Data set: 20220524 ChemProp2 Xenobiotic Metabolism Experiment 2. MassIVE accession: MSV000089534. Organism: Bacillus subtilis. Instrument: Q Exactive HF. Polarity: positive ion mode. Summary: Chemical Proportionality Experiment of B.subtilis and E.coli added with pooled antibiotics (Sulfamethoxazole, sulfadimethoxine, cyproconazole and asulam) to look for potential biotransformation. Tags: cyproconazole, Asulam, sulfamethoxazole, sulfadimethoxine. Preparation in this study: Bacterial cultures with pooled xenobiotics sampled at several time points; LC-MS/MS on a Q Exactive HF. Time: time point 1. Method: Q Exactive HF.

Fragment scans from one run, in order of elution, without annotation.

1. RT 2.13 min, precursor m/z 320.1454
top, over 60%: [297.129, 315.140]
high, 25 to 60%: [287.146]
mid, 5 to 25%: [50.950, 103.087, 111.023, 112.894, 193.133, 224.784, 224.805, 251.123, 269.134, 286.783, 320.148]

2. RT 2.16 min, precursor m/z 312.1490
top, over 60%: [289.133]
high, 25 to 60%: [160.055]
mid, 5 to 25%: [70.066, 158.039, 243.128, 271.123, 286.092, 312.149]
low, up to 5%: [225.117, 253.112, 268.080]

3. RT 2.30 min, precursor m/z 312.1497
top, over 60%: [289.133]
high, 25 to 60%: [167.081]
mid, 5 to 25%: [158.039, 160.055, 220.013, 243.127, 253.112, 268.082, 269.107, 271.123, 286.091, 287.117, 312.149]
low, up to 5%: [229.075]

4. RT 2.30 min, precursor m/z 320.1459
top, over 60%: [297.129]
high, 25 to 60%: [193.134, 287.145, 315.139]
mid, 5 to 25%: [224.801, 251.123, 254.122, 269.133, 279.118]
low, up to 5%: [54.973, 106.088]

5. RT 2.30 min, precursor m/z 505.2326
top, over 60%: [84.960, 313.106]
high, 25 to 60%: [285.111, 303.123, 331.117]
mid, 5 to 25%: [102.971, 223.193, 295.097]

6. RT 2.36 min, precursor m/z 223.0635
top, over 60%: [91.058, 101.042, 223.063]
high, 25 to 60%: [53.074, 142.009, 150.820, 195.988, 199.997]

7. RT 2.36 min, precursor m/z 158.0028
top, over 60%: [125.003]
high, 25 to 60%: [97.008]
mid, 5 to 25%: [78.997, 106.992]
low, up to 5%: [72.081, 113.060, 148.019]

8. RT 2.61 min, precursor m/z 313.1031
top, over 60%: [120.081, 303.119]
high, 25 to 60%: [313.103]
mid, 5 to 25%: [224.801, 254.091, 285.107]
low, up to 5%: [168.085, 175.086, 189.865, 264.102, 267.099, 296.102]

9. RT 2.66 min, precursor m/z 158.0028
top, over 60%: [125.003]
high, 25 to 60%: [97.008, 106.992]
mid, 5 to 25%: [78.997]
low, up to 5%: [72.081, 113.060, 148.018]

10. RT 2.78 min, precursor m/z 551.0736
top, over 60%: [201.990, 298.023]
mid, 5 to 25%: [63.970, 71.982, 224.812, 278.258, 303.301, 353.150, 372.998, 389.085]

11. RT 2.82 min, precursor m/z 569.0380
top, over 60%: [140.016]
high, 25 to 60%: [352.008]
mid, 5 to 25%: [108.044, 156.010, 160.086, 219.087, 333.995, 414.034, 432.044, 493.988, 569.034]
low, up to 5%: [124.021, 219.062, 303.324]

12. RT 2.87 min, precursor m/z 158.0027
top, over 60%: [125.003]
high, 25 to 60%: [97.008]
mid, 5 to 25%: [78.997, 106.992]
low, up to 5%: [72.081, 113.060, 148.018]

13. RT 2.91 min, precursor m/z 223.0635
top, over 60%: [205.133]
high, 25 to 60%: [91.058, 164.175, 177.139]

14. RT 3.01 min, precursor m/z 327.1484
top, over 60%: [74.097]
mid, 5 to 25%: [57.070, 221.650, 221.675]
low, up to 5%: [51.231, 55.643, 81.342, 146.702, 179.481, 239.610]

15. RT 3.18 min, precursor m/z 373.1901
top, over 60%: [160.079]
high, 25 to 60%: [86.097, 188.073]
mid, 5 to 25%: [74.097, 89.911, 131.176, 205.099, 224.803, 282.800, 339.400]
low, up to 5%: [79.055]

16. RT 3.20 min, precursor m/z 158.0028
top, over 60%: [125.003]
high, 25 to 60%: [97.008]
mid, 5 to 25%: [78.998, 106.992]
low, up to 5%: [72.081, 113.060, 148.018]

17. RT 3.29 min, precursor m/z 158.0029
top, over 60%: [125.003]
high, 25 to 60%: [97.008]
mid, 5 to 25%: [78.998, 106.992]
low, up to 5%: [72.081, 113.060, 148.018]

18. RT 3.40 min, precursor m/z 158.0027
top, over 60%: [125.003]
high, 25 to 60%: [97.008]
mid, 5 to 25%: [78.998, 106.992]
low, up to 5%: [72.081, 113.060, 148.018]

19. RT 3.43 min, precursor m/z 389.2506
top, over 60%: [389.251]
mid, 5 to 25%: [130.065, 219.194, 219.221]
low, up to 5%: [90.925, 111.128, 342.870]

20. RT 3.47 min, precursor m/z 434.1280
top, over 60%: [273.125]
high, 25 to 60%: [305.115, 434.128]
mid, 5 to 25%: [224.802, 272.118, 304.108]
low, up to 5%: [276.113, 288.112]

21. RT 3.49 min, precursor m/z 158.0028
top, over 60%: [125.003]
high, 25 to 60%: [97.008]
mid, 5 to 25%: [78.998, 106.992]
low, up to 5%: [72.081, 113.060, 148.018]

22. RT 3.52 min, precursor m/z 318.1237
top, over 60%: [300.113]
high, 25 to 60%: [318.122]
mid, 5 to 25%: [198.102, 221.978]
low, up to 5%: [121.065, 210.102, 211.110]

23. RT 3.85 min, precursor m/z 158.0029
top, over 60%: [125.003]
high, 25 to 60%: [97.008]
mid, 5 to 25%: [78.997, 106.992]
low, up to 5%: [72.081, 113.060, 148.018]

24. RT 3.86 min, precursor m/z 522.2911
top, over 60%: [74.097]
mid, 5 to 25%: [57.070, 223.200, 224.780]

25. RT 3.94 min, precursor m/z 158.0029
top, over 60%: [125.003]
high, 25 to 60%: [97.008]
mid, 5 to 25%: [78.997, 106.992]
low, up to 5%: [72.081, 113.060, 148.018]

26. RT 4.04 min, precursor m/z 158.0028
top, over 60%: [125.003]
high, 25 to 60%: [97.008]
mid, 5 to 25%: [78.997, 106.992]
low, up to 5%: [72.081, 113.060, 148.018]

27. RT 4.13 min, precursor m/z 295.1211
top, over 60%: [70.041, 127.012, 128.016]
mid, 5 to 25%: [71.038, 71.044, 295.121]
low, up to 5%: [69.070, 140.991, 141.995]

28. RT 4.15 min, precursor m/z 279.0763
top, over 60%: [251.081, 279.075]
high, 25 to 60%: [205.076, 233.071]
low, up to 5%: [219.056]

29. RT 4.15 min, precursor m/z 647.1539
top, over 60%: [374.051, 647.154]
mid, 5 to 25%: [71.904, 149.972, 151.970, 303.332, 372.053, 423.076, 425.073, 465.275]
low, up to 5%: [196.790, 356.038]

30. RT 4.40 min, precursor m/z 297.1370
top, over 60%: [70.041, 127.012, 128.016]
mid, 5 to 25%: [55.055, 71.038, 71.044, 167.044, 224.794, 297.136]
low, up to 5%: [71.086, 73.065, 157.023, 168.047, 283.030]

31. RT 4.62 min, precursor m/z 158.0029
top, over 60%: [125.003]
high, 25 to 60%: [97.008, 106.992]
mid, 5 to 25%: [72.081, 78.998, 113.060]
low, up to 5%: [148.019]

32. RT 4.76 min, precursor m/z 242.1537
top, over 60%: [242.154]
high, 25 to 60%: [218.225]
mid, 5 to 25%: [61.004, 106.002, 114.976, 121.959, 164.105, 167.804, 218.252]

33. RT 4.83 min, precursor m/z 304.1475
top, over 60%: [70.041]
high, 25 to 60%: [137.042]
mid, 5 to 25%: [219.127]
low, up to 5%: [74.929, 219.153]

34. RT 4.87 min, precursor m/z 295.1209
top, over 60%: [70.041]
mid, 5 to 25%: [71.038, 71.044, 127.012, 128.016, 295.121]

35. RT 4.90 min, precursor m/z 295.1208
top, over 60%: [70.041]
high, 25 to 60%: [71.044]
mid, 5 to 25%: [71.038, 127.012, 128.016]
low, up to 5%: [129.019]

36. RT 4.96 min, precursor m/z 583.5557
top, over 60%: [296.276]
high, 25 to 60%: [114.072, 219.829]
mid, 5 to 25%: [57.070, 71.086, 85.102, 195.772, 239.241, 270.280, 296.241, 331.374, 583.558]

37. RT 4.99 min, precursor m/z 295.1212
top, over 60%: [70.041]
mid, 5 to 25%: [71.038, 71.044, 127.012, 128.016, 295.122]

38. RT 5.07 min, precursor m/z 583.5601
top, over 60%: [296.275]
mid, 5 to 25%: [57.070, 114.072, 220.120, 270.279, 583.560]
low, up to 5%: [71.086, 220.147, 295.279, 296.237, 303.330]

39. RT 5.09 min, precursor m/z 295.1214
top, over 60%: [70.041]
mid, 5 to 25%: [71.038, 71.044, 127.012, 128.016, 224.795, 295.119]
low, up to 5%: [173.891]

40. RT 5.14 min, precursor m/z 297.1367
top, over 60%: [70.041]
mid, 5 to 25%: [71.038, 71.044, 127.012, 128.016, 297.137]

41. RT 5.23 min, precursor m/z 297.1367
top, over 60%: [70.041]
mid, 5 to 25%: [71.038, 71.044, 127.012, 128.016, 297.136]

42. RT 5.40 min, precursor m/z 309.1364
top, over 60%: [70.040, 123.024]
mid, 5 to 25%: [55.980, 71.038, 71.044, 127.012, 165.194, 204.822, 213.054, 303.333, 309.135]

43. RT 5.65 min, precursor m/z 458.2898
top, over 60%: [74.097]
mid, 5 to 25%: [57.071, 133.065]

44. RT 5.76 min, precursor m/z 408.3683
top, over 60%: [74.097]
mid, 5 to 25%: [57.071, 219.681, 219.708, 303.334]
low, up to 5%: [51.782, 72.827, 83.497, 109.839, 121.607, 127.225, 145.327]

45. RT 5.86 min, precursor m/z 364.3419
top, over 60%: [74.097]
high, 25 to 60%: [218.136]
mid, 5 to 25%: [57.071, 133.022, 218.109, 283.179, 303.323]
low, up to 5%: [59.933, 98.929, 144.084, 335.750]

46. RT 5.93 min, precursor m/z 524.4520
top, over 60%: [74.097]
high, 25 to 60%: [219.901]
mid, 5 to 25%: [57.070]
low, up to 5%: [178.116, 371.371, 465.293]

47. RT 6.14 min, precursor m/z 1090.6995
top, over 60%: [1090.697]
high, 25 to 60%: [391.268, 721.446]
mid, 5 to 25%: [218.025, 281.182, 320.231, 365.253, 463.253, 689.485, 760.517, 832.504]
low, up to 5%: [217.999, 375.273, 562.322]

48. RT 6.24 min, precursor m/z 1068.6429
top, over 60%: [1068.643]
high, 25 to 60%: [1050.630]
mid, 5 to 25%: [286.114, 289.149, 365.253, 366.257, 369.140, 453.245, 454.250, 499.267, 686.472, 725.457, 726.470, 1032.617]

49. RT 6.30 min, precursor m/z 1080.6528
top, over 60%: [1080.653]
high, 25 to 60%: [738.472, 1062.644]
mid, 5 to 25%: [286.112, 289.150, 365.252, 369.140, 375.234, 387.234, 453.246, 498.265, 698.480, 720.471, 729.415]

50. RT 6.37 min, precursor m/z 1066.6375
top, over 60%: [1066.636]
mid, 5 to 25%: [224.842, 286.113, 289.149, 355.121, 363.308, 365.251, 453.246, 498.263, 698.475, 724.451, 738.475, 918.558, 1048.624]

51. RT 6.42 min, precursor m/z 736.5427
top, over 60%: [74.097]
mid, 5 to 25%: [57.071, 303.342, 495.263, 551.327]
low, up to 5%: [77.015, 127.068, 439.200]

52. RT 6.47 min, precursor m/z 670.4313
top, over 60%: [74.097]
mid, 5 to 25%: [57.071, 133.102, 224.832, 567.666]
low, up to 5%: [62.907, 108.044, 657.894]

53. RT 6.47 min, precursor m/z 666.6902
top, over 60%: [310.310]
mid, 5 to 25%: [74.097, 303.343, 309.326, 311.294, 327.336]
low, up to 5%: [310.270, 593.597]

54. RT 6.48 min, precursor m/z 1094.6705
top, over 60%: [1094.669]
high, 25 to 60%: [752.491, 1076.657]
mid, 5 to 25%: [286.114, 289.150, 365.253, 369.139, 453.245, 476.286, 498.267, 711.402, 712.501, 729.415, 1058.646]

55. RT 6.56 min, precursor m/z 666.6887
top, over 60%: [310.310]
high, 25 to 60%: [311.294]
mid, 5 to 25%: [57.071, 74.097, 309.326, 327.337, 593.592]
low, up to 5%: [90.977, 97.977, 158.965]

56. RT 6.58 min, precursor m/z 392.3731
top, over 60%: [74.097]
high, 25 to 60%: [218.239]
mid, 5 to 25%: [57.071, 80.948, 86.066, 132.977, 212.247, 303.316, 384.704]

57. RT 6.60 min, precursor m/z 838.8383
top, over 60%: [226.951]
high, 25 to 60%: [90.977, 158.964]
mid, 5 to 25%: [224.280, 303.328, 362.926, 430.911, 441.420, 576.100]
low, up to 5%: [154.079]

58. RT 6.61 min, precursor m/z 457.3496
top, over 60%: [457.349]
mid, 5 to 25%: [74.097, 77.928, 184.889, 213.073, 224.825, 224.846, 252.875, 343.963]

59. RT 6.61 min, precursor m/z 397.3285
top, over 60%: [397.328]
high, 25 to 60%: [220.157]
mid, 5 to 25%: [89.957, 138.932, 161.931, 166.054, 281.304, 344.065, 389.338]

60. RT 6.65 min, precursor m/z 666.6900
top, over 60%: [310.310]
high, 25 to 60%: [311.294, 327.336]
mid, 5 to 25%: [57.070, 74.097, 90.977, 309.327]
low, up to 5%: [411.208, 493.035, 580.144]
